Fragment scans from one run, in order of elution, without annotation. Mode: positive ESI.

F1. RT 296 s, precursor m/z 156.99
msms = {74.9380: 30, 78.9974: 17, 92.9484: 9, 97.0079: 29, 102.0916: 3, 106.9921: 92, 115.9642: 97, 125.0025: 100, 126.9553: 2, 130.0078: 2, 133.9746: 17}

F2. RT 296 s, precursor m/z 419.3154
msms = {81.0703: 27, 93.0703: 18, 95.0858: 50, 105.0701: 16, 107.0857: 39, 109.1013: 31, 119.0856: 55, 121.1012: 43, 123.1168: 14, 133.1012: 54, 135.1167: 44, 145.1010: 25, 147.1166: 34, 149.1321: 22, 159.1165: 27, 161.1319: 30, 163.1480: 29, 173.1323: 20, 175.1479: 29, 177.1635: 17, 187.1475: 26, 189.1636: 100, 201.1636: 34, 207.1738: 42, 215.1788: 21, 221.1527: 14, 229.1949: 26, 383.2950: 33}

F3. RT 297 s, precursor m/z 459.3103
msms = {67.0545: 9, 69.0703: 20, 81.0702: 41, 83.0859: 14, 93.0703: 27, 95.0858: 100, 107.0857: 47, 109.1014: 84, 119.0854: 43, 121.1012: 62, 123.1168: 41, 127.1116: 23, 133.1010: 27, 135.0798: 14, 135.1166: 32, 137.1325: 40, 145.1011: 19, 147.1169: 26, 149.1321: 21, 159.1162: 15, 161.1324: 20, 163.1475: 8, 173.1323: 16, 175.1477: 14, 177.1639: 37, 189.1631: 21, 191.1793: 15, 203.1787: 15}

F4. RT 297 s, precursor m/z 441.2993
msms = {69.0705: 22, 81.0703: 43, 93.0702: 34, 95.0859: 100, 105.0703: 18, 107.0858: 66, 109.1014: 68, 119.0857: 37, 121.1013: 81, 123.1172: 33, 133.1009: 48, 135.1165: 47, 137.1323: 18, 145.1010: 21, 147.1166: 75, 149.1327: 45, 159.1168: 16, 161.1324: 66, 163.1484: 27, 173.1322: 21, 175.1481: 19, 177.1639: 29, 187.1481: 22, 189.1636: 54, 191.1793: 22, 203.1789: 36, 217.1952: 9, 441.2975: 84}

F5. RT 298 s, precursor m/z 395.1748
msms = {81.0703: 4, 95.0856: 4, 96.0811: 3, 98.0967: 100, 99.0999: 4, 105.0699: 3, 107.0859: 3, 109.1012: 3, 119.0853: 3, 121.1009: 3, 133.1008: 5, 145.1013: 3, 147.1166: 4, 149.1323: 3, 159.1165: 4, 163.1479: 4, 180.1740: 3, 182.1536: 17, 197.2010: 59, 198.1848: 4, 198.2044: 3, 311.1166: 55, 312.1183: 5, 377.3522: 28, 378.3547: 4}

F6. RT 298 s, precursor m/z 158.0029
msms = {55.9351: 14, 72.9376: 2, 74.9380: 10, 76.9334: 7, 78.9975: 18, 88.9688: 3, 90.9480: 3, 92.9485: 4, 94.9438: 2, 97.0079: 30, 102.0916: 4, 106.9922: 95, 107.9506: 3, 115.9642: 28, 117.9596: 23, 125.0025: 100, 128.9507: 19, 130.0078: 3, 133.9746: 5, 135.9453: 10, 135.9700: 3, 146.9612: 6, 153.9559: 3, 158.0029: 2}

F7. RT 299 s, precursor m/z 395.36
msms = {57.0705: 4, 81.0703: 3, 83.0859: 3, 95.0858: 3, 98.0967: 100, 99.1001: 5, 107.0858: 3, 121.1012: 3, 133.1013: 3, 147.1171: 3, 163.1479: 3, 173.1322: 3, 180.1746: 5, 182.1537: 17, 197.2010: 84, 198.1850: 4, 198.2045: 7, 311.1167: 52, 312.1192: 7, 377.3524: 31, 378.3558: 7, 395.3630: 28}

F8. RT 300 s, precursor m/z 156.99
msms = {74.9380: 30, 78.9975: 14, 92.9484: 9, 97.0079: 26, 102.0916: 3, 106.9921: 79, 115.9642: 100, 125.0025: 89, 130.0076: 2, 133.9745: 17}

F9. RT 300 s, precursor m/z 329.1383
msms = {237.0900: 5, 237.1272: 3, 239.1062: 7, 241.1223: 6, 243.1017: 4, 250.0989: 2, 251.1061: 3, 252.1140: 10, 255.1378: 5, 265.1219: 30, 266.1252: 4, 268.2637: 3, 269.1170: 5, 270.1246: 100, 271.1277: 11, 283.1318: 3}

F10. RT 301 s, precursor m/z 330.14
msms = {65.0302: 3, 223.1107: 2, 237.0909: 6, 237.1262: 3, 238.0954: 2, 239.1064: 7, 240.1100: 2, 241.1218: 5, 242.1261: 2, 243.1012: 4, 250.0983: 2, 251.1055: 3, 252.1140: 9, 253.1169: 3, 254.0930: 2, 255.1009: 3, 255.1376: 5, 256.1408: 2, 265.1218: 33, 266.1252: 14, 268.2626: 10, 269.1167: 7, 269.2664: 2, 270.1245: 100, 271.1278: 43, 272.1304: 3, 283.1324: 3}

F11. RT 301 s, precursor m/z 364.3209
msms = {57.0704: 2, 70.0657: 2, 86.0603: 2, 88.0761: 9, 91.0546: 100, 92.0579: 4, 102.0915: 5, 118.0863: 6, 242.2473: 13, 254.2473: 3, 256.2631: 52, 257.2663: 5, 272.2579: 33, 273.2617: 3, 364.3203: 25}

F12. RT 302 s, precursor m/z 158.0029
msms = {55.9351: 13, 72.9376: 2, 74.9380: 12, 76.9335: 7, 78.9975: 17, 88.9688: 3, 90.9481: 3, 92.9484: 4, 97.0079: 29, 102.0916: 4, 106.9922: 100, 107.9507: 3, 115.9642: 31, 117.9596: 25, 125.0026: 98, 128.9508: 19, 130.0078: 2, 133.9745: 5, 135.9453: 9, 135.9698: 4, 146.9612: 5, 153.9557: 3}

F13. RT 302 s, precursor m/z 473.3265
msms = {69.0704: 17, 81.0703: 34, 83.0860: 21, 93.0702: 25, 95.0859: 100, 99.0808: 13, 107.0858: 53, 109.1014: 82, 119.0854: 17, 121.1013: 65, 123.1170: 18, 127.1118: 35, 133.1012: 28, 135.1168: 44, 137.1322: 27, 145.1009: 11, 147.1168: 21, 149.1324: 24, 159.1163: 12, 161.1323: 11, 171.1167: 14, 173.1321: 11, 177.1636: 64, 183.1168: 11, 185.1319: 11, 189.1638: 13, 203.1794: 23, 213.1267: 12}

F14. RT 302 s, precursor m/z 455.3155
msms = {69.0704: 23, 81.0704: 40, 83.0859: 16, 93.0702: 24, 95.0858: 100, 105.0702: 22, 107.0857: 82, 109.1014: 56, 119.0855: 40, 121.1012: 65, 123.1171: 20, 133.1011: 47, 135.1167: 33, 137.1324: 19, 145.1014: 17, 147.1167: 36, 149.1322: 21, 159.1166: 18, 161.1322: 24, 163.1479: 22, 171.1170: 17, 173.1316: 14, 175.1481: 18, 177.1636: 30, 185.1323: 13, 189.1638: 60, 203.1792: 41, 217.1948: 18}

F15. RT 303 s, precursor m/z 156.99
msms = {74.9381: 30, 78.9975: 15, 92.9484: 10, 97.0079: 29, 102.0916: 3, 106.9922: 81, 115.9642: 100, 125.0026: 96, 133.9746: 19, 148.0184: 2}

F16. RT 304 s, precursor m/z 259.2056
msms = {81.0703: 4, 93.0701: 3, 95.0858: 7, 105.0699: 4, 107.0856: 6, 109.1014: 6, 119.0856: 6, 121.1013: 6, 123.1168: 6, 131.0854: 5, 133.1011: 3, 135.1170: 6, 145.1014: 4, 147.1167: 5, 149.1322: 7, 159.1165: 3, 161.1322: 3, 185.1324: 3, 199.1482: 3, 201.1636: 100, 202.1668: 11, 203.1793: 4, 207.8754: 7, 215.1788: 3, 225.8859: 4, 231.2107: 8, 241.1947: 9, 259.2054: 16}

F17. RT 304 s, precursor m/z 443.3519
msms = {69.0704: 15, 81.0703: 49, 93.0700: 12, 95.0858: 91, 105.0701: 18, 107.0857: 25, 109.1013: 63, 119.0854: 26, 121.1011: 36, 123.1167: 37, 133.1013: 25, 135.1170: 46, 137.1323: 39, 147.1166: 24, 149.1323: 33, 161.1321: 36, 163.1480: 43, 173.1322: 16, 175.1480: 100, 177.1635: 14, 187.1485: 21, 189.1636: 96, 191.1793: 52, 199.1480: 13, 201.1639: 24, 203.1793: 33, 217.1946: 28, 229.1946: 12}

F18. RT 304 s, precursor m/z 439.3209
msms = {69.0705: 23, 81.0704: 45, 85.0653: 43, 95.0858: 100, 105.0703: 30, 107.0856: 67, 109.1015: 61, 119.0854: 36, 121.1013: 59, 123.1171: 30, 133.1013: 40, 135.1168: 47, 137.1324: 34, 145.1015: 32, 147.1172: 59, 149.1327: 38, 159.1167: 38, 161.1323: 47, 163.1482: 33, 171.1165: 39, 173.1323: 25, 175.1479: 25, 185.1328: 55, 187.1481: 27, 189.1640: 28, 191.1791: 54, 203.1434: 37, 203.1798: 32}

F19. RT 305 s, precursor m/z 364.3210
msms = {57.0705: 4, 71.0860: 2, 86.0605: 3, 88.0761: 7, 91.0546: 100, 92.0579: 4, 102.0917: 5, 118.0863: 5, 242.2475: 12, 254.2474: 3, 256.2632: 54, 257.2665: 5, 272.2580: 33, 273.2617: 3, 364.3204: 27}

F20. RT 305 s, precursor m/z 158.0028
msms = {55.9351: 14, 63.9286: 3, 74.9381: 12, 76.9335: 7, 78.9975: 18, 88.9690: 2, 90.9480: 3, 92.9485: 4, 94.9439: 2, 97.0079: 31, 102.0917: 4, 106.9922: 96, 107.9506: 3, 115.9642: 33, 116.9609: 2, 117.9596: 24, 125.0026: 100, 128.9508: 18, 130.0079: 3, 133.9747: 5, 135.9453: 9, 135.9699: 4, 146.9613: 5, 153.9557: 3}

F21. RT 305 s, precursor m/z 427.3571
msms = {69.0705: 21, 81.0704: 64, 83.0860: 13, 93.0703: 15, 95.0859: 100, 105.0701: 16, 107.0857: 22, 109.1014: 50, 119.0856: 21, 121.1014: 26, 123.1170: 39, 133.1011: 21, 135.1169: 29, 137.1325: 81, 145.1010: 20, 147.1166: 21, 149.1324: 23, 159.1168: 21, 161.1322: 21, 163.1479: 18, 171.1170: 12, 173.1327: 23, 175.1483: 13, 185.1327: 13, 187.1479: 17, 189.1635: 15, 191.1794: 15, 201.1635: 16}

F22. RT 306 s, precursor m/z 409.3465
msms = {69.0705: 23, 81.0704: 70, 93.0702: 30, 95.0859: 100, 105.0701: 32, 107.0858: 51, 109.1014: 67, 119.0856: 41, 121.1013: 51, 123.1169: 36, 131.0855: 20, 133.1011: 34, 135.1168: 43, 137.1324: 30, 145.1011: 39, 147.1167: 39, 149.1325: 30, 159.1167: 41, 161.1324: 43, 163.1480: 26, 173.1324: 30, 175.1479: 33, 187.1481: 33, 189.1636: 33, 191.1793: 40, 199.1481: 25, 201.1637: 46, 409.3468: 20}

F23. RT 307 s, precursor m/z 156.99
msms = {74.9381: 28, 78.9975: 13, 92.9485: 9, 97.0080: 22, 102.0917: 3, 106.9922: 71, 115.9643: 100, 125.0026: 79, 130.0080: 2, 133.9746: 17}

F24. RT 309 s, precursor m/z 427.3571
msms = {57.0704: 15, 69.0703: 21, 81.0704: 64, 83.0858: 15, 85.0651: 17, 93.0700: 19, 95.0859: 100, 105.0702: 17, 107.0858: 27, 109.1013: 47, 119.0856: 24, 121.1012: 30, 123.1170: 43, 133.1010: 24, 135.1169: 31, 137.1322: 85, 145.1012: 23, 147.1171: 29, 149.1323: 20, 157.1008: 15, 159.1169: 30, 161.1325: 20, 173.1322: 16, 175.1478: 9, 187.1476: 16, 189.1641: 14, 191.1790: 13, 201.1644: 14}

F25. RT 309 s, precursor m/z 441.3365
msms = {57.0705: 10, 67.0548: 8, 69.0704: 13, 81.0703: 65, 83.0859: 10, 85.0652: 11, 95.0858: 97, 97.1014: 8, 107.0858: 11, 109.1014: 43, 119.0856: 8, 121.1013: 13, 123.1169: 45, 133.1011: 8, 135.1167: 13, 137.1324: 100, 138.1358: 8, 147.1168: 10, 149.1323: 12, 159.1167: 9, 173.1323: 8, 177.1273: 8, 185.1324: 11, 199.1480: 14, 201.1273: 9, 215.1429: 18, 217.1584: 8, 227.1792: 10}

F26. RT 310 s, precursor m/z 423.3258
msms = {69.0705: 29, 81.0704: 58, 95.0859: 100, 105.0702: 40, 107.0858: 45, 109.1014: 78, 119.0857: 49, 121.1013: 53, 123.1170: 56, 133.1012: 66, 135.1168: 40, 137.1325: 30, 145.1012: 32, 147.1168: 45, 149.1325: 36, 159.1168: 38, 161.1325: 50, 173.1324: 41, 175.1481: 33, 185.1325: 33, 187.1481: 94, 189.1637: 44, 191.1794: 38, 201.1637: 29, 203.1793: 25, 213.1637: 39, 377.3203: 51, 423.3255: 29}

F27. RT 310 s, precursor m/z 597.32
msms = {116.9721: 4, 311.0789: 8, 323.0788: 7, 467.2466: 3, 478.2485: 9, 479.2525: 3, 482.1953: 2, 497.2191: 41, 498.2259: 30, 499.2324: 4, 513.2505: 67, 514.2538: 15, 515.2319: 8, 531.2615: 100, 532.2651: 20, 533.2778: 8}

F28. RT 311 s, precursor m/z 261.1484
msms = {85.0653: 19, 91.0546: 3, 105.0701: 2, 131.0859: 3, 143.0853: 4, 145.1012: 6, 155.0856: 4, 157.1010: 5, 159.0805: 4, 159.1168: 2, 171.1168: 17, 172.1208: 3, 173.1325: 20, 174.1358: 2, 177.0911: 7, 197.1323: 17, 198.1355: 3, 199.1482: 14, 215.1430: 100, 215.1784: 4, 216.1463: 12, 243.1379: 7, 261.1503: 3}

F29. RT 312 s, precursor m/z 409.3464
msms = {69.0704: 33, 81.0704: 64, 93.0703: 27, 95.0859: 100, 105.0702: 22, 107.0858: 49, 109.1014: 58, 119.0859: 33, 121.1014: 45, 123.1170: 41, 131.0856: 38, 133.1012: 34, 135.1168: 49, 137.1325: 40, 145.1012: 33, 147.1168: 29, 149.1324: 28, 159.1166: 25, 161.1325: 34, 163.1481: 34, 171.1166: 21, 173.1325: 26, 185.1325: 29, 187.1481: 39, 189.1637: 36, 199.1483: 20, 201.1636: 40, 409.3457: 23}

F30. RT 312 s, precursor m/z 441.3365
msms = {57.0705: 12, 64.0942: 14, 67.0549: 9, 69.0705: 13, 81.0704: 71, 83.0861: 14, 85.0655: 12, 93.0705: 7, 95.0859: 100, 107.0859: 13, 109.1015: 42, 119.0861: 8, 121.1014: 16, 123.1170: 43, 133.1014: 8, 135.1169: 13, 137.1325: 99, 138.1361: 8, 145.1014: 11, 149.1329: 12, 159.1168: 9, 177.1273: 8, 185.1320: 10, 187.1483: 10, 199.1482: 13, 201.1276: 9, 215.1432: 20, 227.1784: 12}

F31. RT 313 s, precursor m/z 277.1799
msms = {55.0185: 2, 55.0549: 3, 67.0549: 5, 69.0705: 6, 79.0547: 6, 81.0703: 17, 83.0860: 3, 93.0702: 11, 95.0859: 9, 105.0703: 3, 107.0857: 9, 109.0650: 6, 109.1017: 4, 111.0443: 13, 119.0858: 3, 121.1013: 10, 125.0598: 3, 133.1013: 5, 135.1167: 8, 137.0597: 100, 138.0632: 6, 147.1170: 4, 149.0962: 3, 149.1323: 4, 151.0755: 3, 161.0961: 4, 161.1324: 3, 175.1117: 4}

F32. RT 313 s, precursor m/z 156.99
msms = {74.9380: 29, 78.9975: 13, 92.9484: 9, 97.0079: 23, 102.0916: 3, 106.9922: 68, 115.9642: 100, 125.0025: 75, 133.9746: 17}

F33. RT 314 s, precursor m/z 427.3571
msms = {69.0704: 24, 81.0703: 77, 93.0703: 18, 95.0859: 100, 97.0652: 26, 105.0703: 20, 107.0857: 42, 109.1012: 54, 119.0859: 30, 121.1013: 50, 123.1169: 44, 133.1012: 32, 135.1168: 46, 137.1323: 72, 145.1012: 16, 147.1166: 35, 149.1325: 34, 159.1167: 22, 161.1326: 25, 163.1479: 32, 173.1325: 16, 175.1479: 22, 177.1637: 18, 187.1479: 16, 189.1638: 17, 191.1786: 18, 205.1587: 21, 409.3469: 16}

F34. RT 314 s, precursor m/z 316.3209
msms = {57.0706: 17, 65.0201: 4, 70.0658: 10, 71.0861: 9, 85.1017: 6, 88.0761: 36, 106.0865: 69, 298.3106: 3, 316.3206: 100}

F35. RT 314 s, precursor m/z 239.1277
msms = {89.0600: 2, 133.1013: 3, 147.0801: 4, 161.0959: 16, 175.1115: 2, 177.0905: 2, 178.0986: 10, 179.1064: 25, 180.1102: 3, 189.0908: 15, 190.0979: 4, 193.1221: 25, 194.1257: 3, 203.1061: 10, 206.0936: 9, 221.1169: 100, 222.1204: 12, 239.1272: 15}

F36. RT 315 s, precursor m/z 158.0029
msms = {55.9351: 12, 72.9377: 2, 74.9380: 14, 76.9334: 9, 78.9975: 17, 90.9479: 2, 92.9484: 5, 94.9439: 3, 97.0079: 31, 102.0916: 5, 106.9921: 93, 107.9506: 2, 115.9642: 40, 116.9606: 2, 117.9596: 31, 125.0025: 100, 128.9507: 15, 130.0078: 2, 133.9746: 7, 135.9453: 7, 135.9699: 6, 146.9611: 5, 148.0184: 2, 153.9558: 2}

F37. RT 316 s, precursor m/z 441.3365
msms = {57.0706: 15, 67.0547: 12, 69.0704: 18, 81.0703: 66, 83.0859: 13, 85.0651: 10, 95.0858: 100, 107.0858: 19, 109.1013: 48, 119.0856: 14, 121.1014: 20, 123.1168: 52, 133.1013: 11, 135.1167: 17, 137.1323: 94, 145.1008: 11, 147.1168: 15, 149.1323: 17, 159.1167: 10, 161.1324: 9, 173.1325: 13, 185.1320: 12, 187.1479: 14, 189.1638: 10, 191.1794: 10, 199.1476: 13, 203.1794: 9, 215.1430: 17}

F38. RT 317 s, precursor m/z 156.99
msms = {74.9381: 28, 78.9975: 12, 92.9484: 10, 97.0079: 22, 102.0916: 3, 106.9922: 65, 115.9642: 100, 125.0026: 72, 133.9746: 18}

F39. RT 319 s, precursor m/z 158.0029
msms = {55.9351: 11, 74.9381: 14, 76.9335: 10, 78.9975: 17, 88.9689: 2, 90.9481: 3, 92.9484: 5, 94.9438: 3, 97.0080: 30, 102.0917: 5, 106.9922: 93, 107.9508: 2, 115.9643: 41, 116.9609: 3, 117.9597: 30, 125.0026: 100, 128.9508: 15, 130.0078: 2, 133.9746: 7, 135.9454: 7, 135.9700: 5, 146.9611: 4, 153.9560: 2}

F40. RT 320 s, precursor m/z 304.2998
msms = {58.0658: 37, 91.0546: 100, 92.0579: 4, 121.1012: 2, 212.2371: 60, 213.2397: 5, 219.1581: 3, 304.2995: 73}

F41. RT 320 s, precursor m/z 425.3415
msms = {69.0704: 24, 81.0703: 49, 83.0860: 18, 93.0703: 31, 95.0859: 88, 105.0702: 31, 107.0857: 47, 109.1014: 56, 119.0856: 40, 121.1012: 68, 123.1169: 34, 131.0854: 15, 133.1011: 65, 135.1167: 59, 137.1324: 23, 145.1010: 25, 147.1167: 67, 149.1325: 39, 159.1167: 33, 161.1324: 100, 163.1479: 28, 173.1324: 19, 175.1480: 26, 187.1475: 20, 189.1636: 52, 191.1794: 40, 203.1787: 25, 217.1946: 27}

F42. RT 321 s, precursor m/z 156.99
msms = {74.9381: 30, 78.9975: 10, 92.9485: 9, 97.0079: 19, 102.0916: 2, 106.9922: 61, 115.9642: 100, 125.0026: 67, 133.9746: 16}

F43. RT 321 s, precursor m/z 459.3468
msms = {81.0703: 21, 95.0859: 56, 107.0858: 31, 109.1014: 36, 119.0857: 34, 121.1012: 46, 123.1170: 23, 133.1013: 27, 135.1167: 48, 137.1324: 17, 147.1166: 28, 149.1324: 27, 151.0749: 16, 159.1169: 21, 161.1322: 18, 163.1478: 25, 173.1321: 20, 175.1479: 17, 183.1015: 16, 187.1480: 17, 189.1640: 27, 191.1793: 100, 201.1637: 17, 203.1791: 25, 233.1537: 18, 423.3255: 56, 424.3294: 17, 459.3471: 53}

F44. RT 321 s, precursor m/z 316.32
msms = {57.0706: 4, 70.0657: 4, 71.0861: 1, 85.1016: 1, 88.0761: 10, 102.0917: 3, 106.0865: 10, 272.2942: 1, 298.3100: 11, 299.3139: 1, 316.3207: 100}

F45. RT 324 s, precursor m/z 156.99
msms = {74.9381: 28, 78.9975: 11, 92.9485: 10, 97.0080: 20, 102.0917: 3, 106.9922: 59, 115.9643: 100, 125.0026: 66, 133.9746: 17}

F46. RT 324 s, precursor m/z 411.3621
msms = {64.0718: 34, 69.0704: 22, 81.0703: 55, 93.0704: 19, 95.0859: 100, 105.0702: 12, 107.0858: 47, 109.1015: 44, 119.0855: 22, 121.1014: 54, 123.1169: 25, 133.1010: 23, 135.1167: 39, 137.1326: 24, 139.1117: 34, 147.1168: 21, 149.1323: 40, 159.1168: 14, 161.1325: 25, 163.1480: 28, 175.1479: 36, 177.1638: 51, 187.1486: 18, 189.1639: 32, 195.1742: 14, 203.1794: 32, 215.1802: 21, 217.1947: 25}

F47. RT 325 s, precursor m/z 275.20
msms = {55.0549: 21, 67.0549: 23, 69.0704: 23, 79.0547: 16, 81.0703: 41, 83.0860: 15, 91.0545: 52, 93.0703: 26, 95.0859: 30, 97.1014: 10, 105.0701: 83, 107.0858: 30, 109.1016: 14, 117.0698: 11, 119.0857: 67, 121.1014: 20, 131.0856: 26, 133.1012: 100, 135.1169: 11, 145.1011: 36, 147.1168: 81, 149.0956: 12, 157.1011: 9, 159.1168: 27, 161.1324: 19, 173.1333: 13, 257.1891: 16, 275.2003: 90}

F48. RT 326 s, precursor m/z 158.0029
msms = {55.9351: 11, 74.9380: 17, 76.9335: 11, 78.9975: 16, 90.9481: 3, 92.9484: 5, 94.9439: 4, 97.0079: 29, 102.0916: 6, 106.9922: 90, 107.9507: 2, 115.9642: 47, 116.9608: 3, 117.9596: 36, 125.0026: 100, 128.9507: 13, 130.0079: 3, 133.9746: 8, 135.9453: 6, 135.9699: 6, 146.9613: 4, 153.9558: 2, 158.0026: 2}

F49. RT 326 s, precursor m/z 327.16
msms = {121.0652: 3, 213.0900: 5, 215.0695: 3, 235.1116: 4, 237.0904: 4, 239.1420: 5, 241.0857: 3, 243.1013: 100, 244.1045: 12, 249.1275: 4, 251.1059: 3, 252.1137: 4, 263.1426: 4, 266.1300: 4, 267.1374: 31, 268.1414: 5, 269.1169: 16, 281.1530: 6, 291.1374: 4, 294.1247: 6, 309.1481: 8, 312.1349: 3}

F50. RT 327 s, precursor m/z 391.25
msms = {57.0706: 10, 71.0861: 13, 149.0232: 100, 150.0268: 5, 167.0339: 3, 289.1402: 2, 391.2453: 17}

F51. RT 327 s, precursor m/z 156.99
msms = {63.9589: 2, 74.9380: 30, 78.9975: 10, 92.9484: 10, 97.0079: 18, 106.9922: 53, 115.9642: 100, 125.0026: 60, 133.9746: 18}

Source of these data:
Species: Euphorbiaceae
Mass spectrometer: Q-Exactive Plus
Preparation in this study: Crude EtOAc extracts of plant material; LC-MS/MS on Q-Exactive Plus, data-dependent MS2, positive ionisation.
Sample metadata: setting: New Caledonia; method: Q-Exactive Plus, ddMS2, positive mode; extract: ethyl acetate; material: plant crude extract
Project: New Caledonian Euphorbiaceae part2
